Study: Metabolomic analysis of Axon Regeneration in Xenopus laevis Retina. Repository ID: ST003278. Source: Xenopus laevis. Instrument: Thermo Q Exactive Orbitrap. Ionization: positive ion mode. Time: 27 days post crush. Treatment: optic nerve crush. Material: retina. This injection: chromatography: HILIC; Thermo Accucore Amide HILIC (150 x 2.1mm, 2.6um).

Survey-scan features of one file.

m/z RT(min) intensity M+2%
256.2994 1.98 1.7e6 -
348.2096 1.98 1.7e6 -
391.1925 1.98 1.6e6 -
305.1565 1.98 1.6e6 -
344.2272 1.98 1.6e6 -
277.1135 1.98 1.6e6 -
282.3150 1.98 1.6e6 8
182.1901 1.98 1.5e6 -
139.1228 1.98 1.5e6 -
141.1021 1.98 1.4e6 -
388.2532 1.98 1.4e6 -
432.2795 1.98 1.4e6 -
476.3056 1.98 1.4e6 -
256.1750 1.98 1.3e6 -
146.9801 1.98 1.3e6 -
141.1384 1.98 1.3e6 -
520.3318 1.98 1.2e6 1
113.1074 2.04 6.9e6 -
113.1074 2.14 9.9e6 -
104.1071 2.14 8.1e6 -
86.0967 2.14 1.9e6 -
104.1073 2.18 4.2e7 -
74.0970 2.18 5.8e6 -
88.1126 2.18 3.7e6 -
104.1073 2.19 3.3e7 -
113.1075 2.19 1.8e7 -
284.3306 2.19 8.9e6 2
316.2113 2.19 5.8e6 1
279.0928 2.19 4.6e6 2
332.3305 2.19 4.2e6 3
146.1174 2.19 2.9e6 -
111.0919 2.19 2.7e6 -
348.2097 2.19 2.3e6 4
132.1018 2.19 2.1e6 -
337.1457 2.19 2.0e6 2
263.0884 2.19 2.0e6 4
144.9820 2.19 1.7e6 44
304.2993 2.19 1.5e6 -
298.3099 2.19 1.5e6 -
353.1446 2.19 1.5e6 4
168.1129 2.19 1.3e6 -
114.1108 2.19 1.2e6 -
86.0968 2.30 1.0e7 -
102.0916 2.30 2.8e6 -
88.1125 2.30 2.2e6 -
105.0425 2.30 1.8e6 -
113.1075 2.33 4.2e7 -
284.3307 2.33 2.3e7 2
74.0971 2.33 2.1e7 -
105.1106 2.33 1.2e7 -
332.3305 2.33 9.6e6 2
279.0928 2.33 7.1e6 1
146.1174 2.33 6.8e6 2
111.0919 2.33 6.2e6 -
316.2112 2.33 5.3e6 -
132.1019 2.33 4.6e6 2
87.1003 2.33 4.6e6 -
298.3099 2.33 4.1e6 -
304.2994 2.33 3.7e6 -
263.0884 2.33 3.6e6 4
97.0764 2.33 3.6e6 -
337.1457 2.33 2.9e6 2
353.1446 2.33 2.6e6 3
248.2215 2.33 2.5e6 -
360.3617 2.33 2.5e6 -
282.3151 2.33 2.5e6 6
348.2097 2.33 2.4e6 3
144.9820 2.33 2.3e6 48
256.2994 2.33 2.2e6 -
83.0609 2.33 2.2e6 -
102.1281 2.33 2.1e6 -
168.1129 2.33 1.8e6 -
300.3255 2.33 1.6e6 -
125.1073 2.33 1.6e6 -
277.1136 2.33 1.5e6 -
85.0766 2.33 1.4e6 -
100.1125 2.33 1.3e6 -
118.1228 2.33 1.3e6 -
95.0608 2.33 1.2e6 -
103.0951 2.33 1.2e6 -
167.1541 2.33 1.2e6 -
141.1020 2.33 1.2e6 -
113.1075 2.38 3.0e6 -
104.1072 2.44 2.4e6 -
113.1074 2.51 9.1e6 -
86.0968 2.51 8.1e6 -
337.2397 2.51 6.1e6 1
74.0970 2.51 4.1e6 -
279.0927 2.51 2.7e6 1
248.2214 2.51 2.7e6 -
332.3303 2.51 2.4e6 -
102.0916 2.51 2.2e6 -
105.0425 2.51 1.8e6 -
88.1125 2.51 1.7e6 -
83.0609 2.51 1.6e6 -
337.1455 2.51 1.4e6 -
316.2111 2.51 1.2e6 -
284.3305 2.54 5.2e6 2
105.1106 2.54 1.4e6 -
113.1075 2.56 9.6e6 -
104.1072 2.56 7.0e6 -
353.1445 2.56 1.7e6 -
111.0918 2.56 1.6e6 -
263.0883 2.56 1.4e6 6
74.0969 2.70 1.3e6 -
113.1074 2.72 4.2e6 -
284.3303 2.72 1.5e6 2
86.0968 2.73 2.2e6 -
74.0970 2.73 1.9e6 -
113.1074 2.75 2.5e6 -
113.1074 2.80 2.3e6 -
102.1279 2.80 2.3e6 -
74.0970 2.86 3.1e6 -
104.1071 2.89 3.7e7 -
337.2396 2.89 4.0e6 -
102.0915 2.89 3.6e6 -
88.1124 2.89 3.5e6 -
279.0926 2.89 2.5e6 -
105.1105 2.89 2.0e6 -
248.2214 2.89 1.3e6 -
104.1071 2.91 2.2e7 -
113.1074 2.91 1.9e7 -
102.1279 2.91 1.1e7 -
284.3303 2.91 8.2e6 2
332.3302 2.91 3.2e6 3
105.0425 2.91 1.8e6 -
146.1172 2.91 1.6e6 12
83.0608 2.91 1.6e6 -
337.1454 2.91 1.5e6 -
298.3096 2.91 1.3e6 -
102.1281 2.93 1.5e7 -
88.1125 2.94 2.0e6 -
137.0455 2.94 1.6e6 -
263.0882 2.94 1.3e6 -
168.1128 2.94 1.2e6 -
102.1279 2.96 2.4e7 -
104.1071 2.96 2.0e7 -
86.0967 2.96 8.4e6 -
113.1075 2.98 9.6e6 -
102.1280 3.03 6.4e7 -
104.1072 3.03 3.9e7 -
113.1075 3.03 1.7e7 -
111.0919 3.03 3.6e6 -
97.0764 3.03 1.7e6 -
146.1174 3.03 1.2e6 -
102.1279 3.05 1.2e7 -
102.1280 3.08 2.7e7 -
732.5524 3.08 2.3e6 -
760.5838 3.08 2.2e6 -
353.1445 3.08 1.4e6 -
102.1280 3.14 3.0e7 -
104.1072 3.14 1.6e7 -
86.0969 3.14 8.6e6 -
105.0425 3.14 2.0e6 -
806.5678 3.14 1.3e6 9
83.0609 3.14 1.2e6 -
102.1280 3.17 4.2e6 -
104.1072 3.24 7.4e6 -
74.0970 3.24 1.8e6 -
284.3304 3.26 1.4e6 -
113.1074 3.29 5.3e6 -
102.1279 3.34 7.5e6 -
102.1279 3.43 1.1e7 -
113.1074 3.43 9.1e6 -
284.3304 3.43 4.6e6 2
105.0425 3.43 2.3e6 -
83.0608 3.43 2.3e6 -
102.0916 3.43 1.7e6 -
332.3302 3.43 1.6e6 3
88.1125 3.43 1.4e6 -
760.5833 3.43 1.3e6 8
113.1074 3.47 6.3e6 -
104.1072 3.55 1.8e7 -
113.1074 3.55 1.0e7 -
74.0970 3.55 4.2e6 -
102.0917 3.55 1.8e6 -
111.0918 3.55 1.7e6 -
105.0425 3.55 1.6e6 -
88.1125 3.55 1.3e6 -
104.1072 3.62 1.9e7 -
113.1074 3.62 1.6e7 -
202.1797 3.62 1.4e7 -
86.0968 3.62 1.1e7 -
102.1280 3.62 7.6e6 -
74.0970 3.62 6.4e6 -
284.3304 3.62 5.6e6 2
83.0608 3.62 3.1e6 -
111.0918 3.62 2.3e6 -
105.0425 3.62 2.3e6 -
332.3302 3.62 2.0e6 3
102.0916 3.62 1.6e6 -
168.1128 3.62 1.4e6 -
246.2058 3.62 1.4e6 -
88.1125 3.62 1.3e6 -
526.2915 3.62 1.2e6 3
113.1074 3.69 7.7e6 -
202.1797 3.69 7.2e6 1
104.1072 3.69 6.9e6 -
86.0968 3.69 3.6e6 -
284.3304 3.69 3.1e6 -
